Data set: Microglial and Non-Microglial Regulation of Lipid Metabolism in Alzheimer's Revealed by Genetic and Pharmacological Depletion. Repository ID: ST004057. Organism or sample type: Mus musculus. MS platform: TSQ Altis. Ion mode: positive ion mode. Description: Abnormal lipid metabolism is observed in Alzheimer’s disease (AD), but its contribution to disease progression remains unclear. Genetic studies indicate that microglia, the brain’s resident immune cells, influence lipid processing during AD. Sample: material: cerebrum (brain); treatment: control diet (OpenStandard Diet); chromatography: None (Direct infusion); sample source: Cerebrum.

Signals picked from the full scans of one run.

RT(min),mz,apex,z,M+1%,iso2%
9.72,627.5,1.8e5,-,-,-
9.74,939.6,2.1e5,-,-,-
9.74,931.0,2.0e5,1,88,-
9.74,604.9,1.9e5,-,-,-
9.74,655.5,1.9e5,-,-,-
9.74,966.9,1.7e5,-,-,-
9.74,951.3,1.7e5,-,-,-
9.74,660.7,1.5e5,-,-,-
9.74,608.8,1.4e5,-,-,-
9.74,607.1,1.2e5,-,-,-
9.76,478.2,1.9e5,-,-,-
9.76,905.0,1.7e5,-,-,-
9.76,564.5,1.5e5,-,-,-
9.76,596.3,1.4e5,-,-,-
9.76,539.2,1.1e5,-,-,-
9.78,965.2,1.9e5,-,-,-
9.78,383.1,1.8e5,-,-,-
9.78,672.4,1.8e5,-,-,-
9.78,389.1,1.7e5,-,-,-
9.78,666.4,1.5e5,-,-,-
9.78,641.8,1.5e5,-,-,-
9.78,493.3,1.5e5,-,-,-
9.78,559.9,1.5e5,-,-,-
9.78,438.2,1.2e5,-,-,-
9.80,489.2,2.0e5,-,-,-
9.80,955.4,1.9e5,-,-,-
9.80,633.2,1.6e5,-,-,-
9.80,857.1,1.6e5,-,-,-
9.80,585.4,1.5e5,-,-,-
9.83,908.7,2.1e5,-,-,-
9.83,559.5,1.7e5,-,-,-
9.85,467.2,2.1e5,-,-,-
9.85,950.4,2.1e5,-,-,-
9.85,615.4,2.0e5,-,-,-
9.85,909.9,2.0e5,-,-,-
9.85,718.3,2.0e5,-,-,-
9.85,964.7,1.9e5,-,-,-
9.85,638.5,1.7e5,-,-,-
9.85,610.5,1.6e5,-,-,-
9.85,656.5,1.2e5,-,-,-
9.87,394.3,1.7e5,-,-,-
9.87,658.6,1.6e5,-,-,-
9.87,499.0,1.1e5,-,-,-
9.89,960.6,2.0e5,-,-,-
9.89,439.2,2.0e5,-,-,-
9.89,465.2,1.9e5,-,-,-
9.89,949.0,1.9e5,-,-,-
9.89,977.4,1.7e5,-,-,-
9.89,606.6,1.7e5,-,-,-
9.89,553.7,1.6e5,-,-,-
9.89,462.3,1.1e5,-,-,-
9.91,869.2,1.9e5,-,-,-
9.91,931.2,1.7e5,-,-,-
9.91,979.7,1.6e5,-,-,-
9.91,352.2,1.2e5,-,-,-
9.91,455.0,1.2e5,-,-,-
9.93,980.7,2.0e5,-,-,-
9.93,545.3,2.0e5,-,-,-
9.93,944.8,2.0e5,-,-,-
9.93,599.6,1.9e5,-,-,-
9.93,941.8,1.9e5,-,-,-
9.93,523.1,1.3e5,-,-,-
9.96,595.5,2.0e5,-,-,-
9.96,962.8,1.9e5,-,-,-
9.96,888.0,1.9e5,-,-,-
9.96,966.1,1.9e5,-,-,-
9.96,977.7,1.9e5,-,-,-
9.96,954.2,1.8e5,-,-,-
9.96,353.1,1.6e5,-,-,-
9.96,619.8,1.4e5,-,-,-
9.96,608.4,1.3e5,-,-,-
9.96,563.7,1.3e5,-,-,-
9.98,943.6,2.0e5,-,-,-
9.98,998.8,2.0e5,-,-,-
9.98,975.0,1.8e5,-,-,-
9.98,917.3,1.8e5,-,-,-
9.98,616.3,1.4e5,-,-,-
9.98,612.9,1.4e5,-,-,-
9.98,576.4,1.4e5,-,-,-
10.00,943.0,2.1e5,1,85,-
10.00,706.7,1.9e5,-,-,-
10.00,609.4,1.8e5,-,-,-
10.00,381.1,1.8e5,-,-,-
10.00,978.3,1.8e5,-,-,-
10.00,678.0,1.8e5,-,-,-
10.00,560.3,1.8e5,-,-,-
10.00,616.6,1.7e5,-,-,-
10.00,410.2,1.5e5,-,-,-
10.00,581.3,1.5e5,-,-,-
10.00,460.3,1.5e5,-,-,-
10.00,481.2,1.3e5,-,-,-
10.00,569.2,1.2e5,-,-,-
10.02,919.5,2.0e5,-,-,-
10.02,994.6,1.9e5,-,-,-
10.02,625.4,1.7e5,-,-,-
10.02,634.9,1.7e5,-,-,-
10.02,636.5,1.4e5,-,-,-
12.03,672.1,2.2e5,-,-,-
12.03,714.6,2.1e5,-,-,-
12.03,939.4,2.1e5,-,-,-
12.03,983.6,2.1e5,-,-,-
12.03,618.7,1.9e5,-,-,-
12.03,662.7,1.7e5,-,-,-
12.03,649.3,1.7e5,-,-,-
12.03,660.6,1.4e5,-,-,-
12.03,515.2,1.4e5,-,-,-
12.04,505.2,2.1e5,-,-,-
12.04,978.9,2.1e5,-,-,-
12.04,935.1,1.9e5,-,-,-
12.04,560.0,1.9e5,1,54,-
12.04,946.1,1.7e5,-,-,-
12.04,948.4,1.7e5,-,-,-
12.04,642.3,1.5e5,-,-,-
12.04,925.3,1.5e5,-,-,-
12.04,663.5,1.5e5,-,-,-
12.04,566.3,1.2e5,-,-,-
12.04,584.1,1.2e5,-,-,-
12.06,611.4,1.8e5,-,-,-
12.06,591.3,1.5e5,-,-,-
12.06,605.8,1.4e5,-,-,-
12.06,578.4,1.4e5,-,-,-
12.06,643.8,1.3e5,-,-,-
12.06,500.4,9.9e4,-,-,-
12.08,992.9,1.9e5,1,92,-
12.08,619.4,1.7e5,-,-,-
12.08,603.3,1.5e5,-,-,-
12.09,969.3,2.1e5,-,-,-
12.09,989.9,2.1e5,-,-,-
12.09,909.6,2.0e5,-,-,-
12.09,719.9,1.9e5,-,-,-
12.09,609.0,1.6e5,-,-,-
12.09,666.3,1.2e5,-,-,-
12.09,524.1,1.0e5,-,-,-
12.11,975.9,2.1e5,-,-,-
12.11,647.2,1.9e5,-,-,-
12.11,973.0,1.8e5,-,-,-
12.11,714.8,1.7e5,-,-,-
12.11,558.2,1.6e5,-,-,-
12.11,571.0,1.6e5,-,-,-
12.11,612.6,1.5e5,-,-,-
12.13,920.9,2.1e5,-,-,-
12.13,959.4,1.9e5,-,-,-
12.13,869.0,1.9e5,-,-,-
12.13,926.8,1.9e5,-,-,-
12.13,638.9,1.7e5,-,-,-
12.13,641.4,1.7e5,-,-,-
12.13,565.0,1.6e5,-,-,-
12.13,650.1,1.6e5,-,-,-
12.13,648.9,1.6e5,-,-,-
12.13,615.7,1.6e5,-,-,-
12.13,955.5,1.5e5,-,-,-
12.13,626.2,1.1e5,-,-,-
12.13,591.9,1.1e5,-,-,-
12.13,556.5,1.0e5,-,-,-
12.13,542.2,1.0e5,-,-,-
12.13,568.4,9.4e4,-,-,-
12.14,960.6,2.0e5,-,-,-
12.14,991.1,1.9e5,-,-,-
12.14,980.9,1.8e5,-,-,-
12.14,668.0,1.7e5,-,-,-
12.14,672.5,1.6e5,-,-,-
12.14,686.6,1.6e5,-,-,-
12.14,644.6,1.4e5,-,-,-
12.14,664.6,1.4e5,-,-,-
12.14,678.7,1.4e5,-,-,-
12.16,932.2,2.0e5,-,-,-
12.16,979.5,1.9e5,-,-,-
12.16,951.3,1.8e5,-,-,-
12.16,615.0,1.7e5,-,-,-
12.16,546.0,1.7e5,-,-,-
12.16,559.8,1.5e5,-,-,-
12.16,660.1,1.5e5,-,-,-
12.16,635.4,1.4e5,-,-,-
12.16,626.7,1.4e5,-,-,-
12.16,533.9,1.3e5,-,-,-
12.16,518.2,1.2e5,-,-,-
12.16,506.3,1.2e5,-,-,-
12.16,590.6,1.2e5,-,-,-
12.16,588.4,1.0e5,-,-,-
12.16,512.1,9.4e4,-,-,-
12.18,600.9,1.8e5,-,-,-
12.18,956.7,1.8e5,-,-,-
12.18,631.9,1.6e5,-,-,-
12.18,685.4,1.6e5,-,-,-
12.18,614.1,1.3e5,-,-,-
12.18,583.5,1.3e5,-,-,-
12.18,586.0,1.2e5,-,-,-
12.19,908.6,2.0e5,-,-,-
12.19,945.0,1.9e5,-,-,-
12.19,921.4,1.4e5,-,-,-
12.19,561.4,1.4e5,-,-,-
12.19,582.4,1.0e5,-,-,-
12.21,939.0,2.0e5,-,-,-
12.21,508.8,1.4e5,-,-,-
12.21,597.3,1.3e5,-,-,-
12.21,628.1,1.3e5,-,-,-
12.21,513.4,9.1e4,-,-,-
12.23,955.1,1.9e5,1,93,-
12.23,997.1,1.7e5,-,-,-
12.23,948.0,1.4e5,-,-,-
12.23,602.1,9.6e4,-,-,-
12.23,534.7,9.3e4,-,-,-
12.26,922.2,1.7e5,-,-,-
12.26,958.2,1.7e5,-,-,-
12.26,559.2,1.5e5,-,-,-
12.26,557.9,1.4e5,-,-,-
12.26,661.7,1.2e5,-,-,-
12.28,930.3,2.1e5,-,-,-
12.28,943.2,1.8e5,-,-,-
12.28,983.1,1.8e5,-,-,-
12.28,678.3,1.6e5,-,-,-
12.28,665.3,1.4e5,-,-,-
12.28,542.0,1.2e5,-,-,-
12.29,977.2,1.9e5,-,-,-
12.29,945.5,1.4e5,-,-,-
12.29,635.8,1.2e5,-,-,-
12.31,966.0,2.1e5,-,-,-
12.31,993.4,1.9e5,-,-,-
12.31,633.2,1.8e5,-,-,-
12.31,868.1,1.2e5,-,-,-
12.31,555.6,8.9e4,-,-,-
12.33,986.4,1.9e5,-,-,-
12.33,634.2,1.7e5,-,-,-
12.33,514.2,1.1e5,-,-,-
12.34,894.2,2.0e5,-,-,-
12.34,933.0,1.9e5,-,-,-
12.34,993.1,1.8e5,-,-,-
12.34,661.4,1.7e5,-,-,-
12.34,879.9,1.6e5,-,-,-
12.34,889.2,1.6e5,-,-,-
12.34,570.1,1.4e5,-,-,-
12.34,552.8,1.3e5,-,-,-
12.34,656.3,1.2e5,-,-,-
12.36,892.1,2.0e5,-,-,-
12.36,574.7,1.7e5,-,-,-
12.36,873.1,1.6e5,-,-,-
12.36,605.1,1.6e5,-,-,-
12.36,978.0,1.5e5,-,-,-
12.36,646.8,1.3e5,-,-,-
12.36,640.0,1.1e5,-,-,-
12.36,604.1,1.1e5,-,-,-
12.36,568.9,1.0e5,-,-,-
12.38,957.1,1.9e5,-,-,-
12.38,903.9,1.8e5,-,-,-
12.38,567.8,8.1e4,-,-,-
12.39,972.0,2.1e5,-,-,-
12.39,985.1,1.9e5,-,-,-
12.39,593.6,1.6e5,-,-,-
12.39,644.3,1.3e5,-,-,-
12.41,987.4,2.1e5,-,-,-
12.41,998.7,2.0e5,-,-,-
12.41,657.3,1.7e5,1,56,-
12.41,968.0,1.7e5,-,-,-
12.41,665.9,1.4e5,-,-,-
12.41,588.1,8.6e4,-,-,-
12.43,896.7,2.0e5,-,-,-
12.43,533.5,1.2e5,-,-,-
12.43,607.8,1.2e5,-,-,-
12.43,644.8,1.0e5,-,-,-
12.43,504.3,1.0e5,-,-,-
12.43,568.4,8.4e4,-,-,-
12.44,895.0,2.1e5,-,-,-
12.44,907.5,2.1e5,-,-,-
12.44,998.3,2.0e5,-,-,-
12.44,881.1,1.4e5,-,-,-
12.46,963.5,2.1e5,-,-,-
12.46,982.6,1.6e5,-,-,-
12.46,613.9,1.1e5,-,-,-
12.48,973.7,2.0e5,-,-,-
12.48,887.1,2.0e5,-,-,-
12.48,920.3,1.9e5,-,-,-
12.48,993.9,1.9e5,-,-,-
12.48,936.0,1.8e5,-,-,-
12.48,546.9,1.5e5,-,-,-
12.48,585.5,1.3e5,-,-,-
12.48,592.3,1.1e5,-,-,-
12.48,512.1,8.9e4,-,-,-
12.49,579.0,1.9e5,-,-,-
12.49,953.9,1.9e5,-,-,-
12.49,643.0,1.9e5,-,-,-
12.49,595.0,1.8e5,-,-,-
12.49,992.8,1.8e5,-,-,-
12.49,640.9,1.7e5,-,-,-
12.49,577.1,1.7e5,-,-,-
12.49,633.0,1.6e5,-,-,-
12.49,685.8,1.4e5,-,-,-
12.49,556.7,1.2e5,-,-,-
12.49,596.8,1.2e5,-,-,-
12.49,555.2,1.2e5,-,-,-
12.49,519.7,1.1e5,-,-,-
12.51,945.6,2.0e5,-,-,-
12.51,902.0,1.6e5,-,-,-
12.51,534.3,1.4e5,-,-,-
12.51,609.8,1.3e5,-,-,-
12.51,612.1,1.1e5,-,-,-
12.51,514.9,1.1e5,-,-,-
12.51,620.6,1.0e5,-,-,-
12.53,586.6,1.6e5,-,-,-
12.53,554.2,1.3e5,-,-,-
12.54,955.2,1.7e5,-,-,-
12.54,659.1,1.6e5,-,-,-
12.56,729.1,1.9e5,-,-,-
12.56,909.3,1.9e5,-,-,-
12.56,677.6,1.7e5,-,-,-
12.56,641.8,1.3e5,-,-,-
12.58,550.6,2.1e5,-,-,-
12.58,991.5,2.1e5,-,-,-
12.58,994.5,2.0e5,-,-,-
12.58,982.2,2.0e5,-,-,-
12.58,507.2,1.9e5,-,-,-
12.58,933.1,1.9e5,-,-,-
12.58,959.3,1.9e5,-,-,-
12.58,616.8,1.7e5,-,-,-
12.58,922.8,1.5e5,-,-,-
12.58,671.1,1.4e5,-,-,-
12.58,640.6,1.4e5,-,-,-
12.58,634.8,1.4e5,-,-,-
12.58,650.1,1.2e5,-,-,-
12.58,567.8,9.7e4,-,-,-
12.59,636.4,1.5e5,-,-,-
12.59,666.5,1.4e5,-,-,-
12.59,668.2,9.0e4,-,-,-
12.61,993.1,1.5e5,-,-,-
12.61,664.1,1.4e5,-,-,-
12.61,991.0,1.4e5,-,-,-
12.61,671.7,1.3e5,-,-,-
12.61,524.2,1.0e5,-,-,-
12.63,921.1,2.1e5,-,-,-
12.63,983.0,1.9e5,-,-,-
12.63,875.7,1.7e5,-,-,-
12.63,879.9,1.6e5,-,-,-
12.63,562.9,1.2e5,-,-,-
12.64,966.4,2.1e5,-,-,-
12.64,870.2,2.0e5,-,-,-
12.64,587.2,1.6e5,-,-,-
12.64,721.7,1.5e5,-,-,-
12.64,626.3,1.4e5,-,-,-
12.66,658.5,1.7e5,-,-,-
12.66,573.9,1.7e5,-,-,-
12.66,602.9,1.6e5,-,-,-
12.66,594.6,1.6e5,-,-,-
12.66,568.1,9.9e4,-,-,-
12.66,582.2,9.8e4,-,-,-
12.68,928.2,2.1e5,-,-,-
12.68,924.0,2.0e5,-,-,-
12.68,629.0,1.9e5,-,-,-
12.68,649.6,1.6e5,-,-,-
12.68,584.4,1.2e5,-,-,-
12.68,569.7,1.0e5,-,-,-
12.68,540.2,9.4e4,-,-,-
12.69,994.6,2.0e5,-,-,-
12.69,971.1,2.0e5,-,-,-
12.69,645.2,1.9e5,-,-,-
12.69,590.9,1.7e5,-,-,-
12.69,566.8,9.4e4,-,-,-
12.71,996.6,2.0e5,-,-,-
12.71,904.1,1.9e5,-,-,-
12.71,563.8,1.3e5,-,-,-
12.71,542.6,1.1e5,-,-,-
12.73,922.2,2.1e5,-,-,-
12.73,936.2,2.0e5,-,-,-
12.73,884.0,2.0e5,-,-,-
12.73,684.3,1.0e5,-,-,-
12.74,907.8,2.1e5,-,-,-
12.74,599.8,1.9e5,-,-,-
12.74,728.8,1.8e5,-,-,-
12.76,949.9,2.1e5,-,-,-
12.76,560.3,1.7e5,-,-,-
12.76,626.9,1.5e5,-,-,-
12.76,566.5,1.3e5,-,-,-
12.76,582.5,9.6e4,-,-,-
12.78,877.9,2.1e5,-,-,-
12.78,646.1,2.1e5,-,-,-
12.78,981.2,2.0e5,-,-,-
12.78,906.2,2.0e5,-,-,-
12.78,990.5,2.0e5,-,-,-
12.78,586.3,1.5e5,-,-,-
12.78,642.3,1.4e5,-,-,-
12.78,576.4,1.3e5,-,-,-
12.78,523.5,1.1e5,-,-,-
12.79,913.0,2.2e5,-,-,-
12.79,703.7,1.9e5,-,-,-
12.79,658.9,1.4e5,-,-,-
12.79,555.3,1.3e5,-,-,-
12.79,658.1,1.2e5,-,-,-
12.79,562.3,1.0e5,-,-,-
12.81,986.9,2.1e5,-,-,-
12.81,931.9,2.1e5,-,-,-
12.81,975.2,1.9e5,-,-,-
12.81,627.4,1.8e5,-,-,-
12.81,545.7,1.8e5,-,-,-
12.81,595.7,1.4e5,-,-,-
12.83,618.9,2.0e5,-,-,-
12.83,592.8,1.7e5,-,-,-
12.83,589.3,1.6e5,-,-,-
12.83,994.1,1.5e5,-,-,-
12.83,577.4,1.4e5,-,-,-
12.83,557.3,1.1e5,-,-,-
12.84,621.1,1.8e5,-,-,-
12.84,901.3,1.8e5,-,-,-
12.84,512.4,8.3e4,-,-,-
12.86,949.1,1.8e5,-,-,-
12.86,636.9,1.4e5,-,-,-
12.88,639.7,1.6e5,-,-,-
12.88,612.5,1.4e5,-,-,-
12.88,596.9,1.3e5,-,-,-
12.89,662.5,1.6e5,-,-,-
12.89,614.1,1.3e5,-,-,-
12.91,947.7,2.0e5,-,-,-
12.91,951.2,1.7e5,-,-,-
12.91,515.3,1.6e5,-,-,-
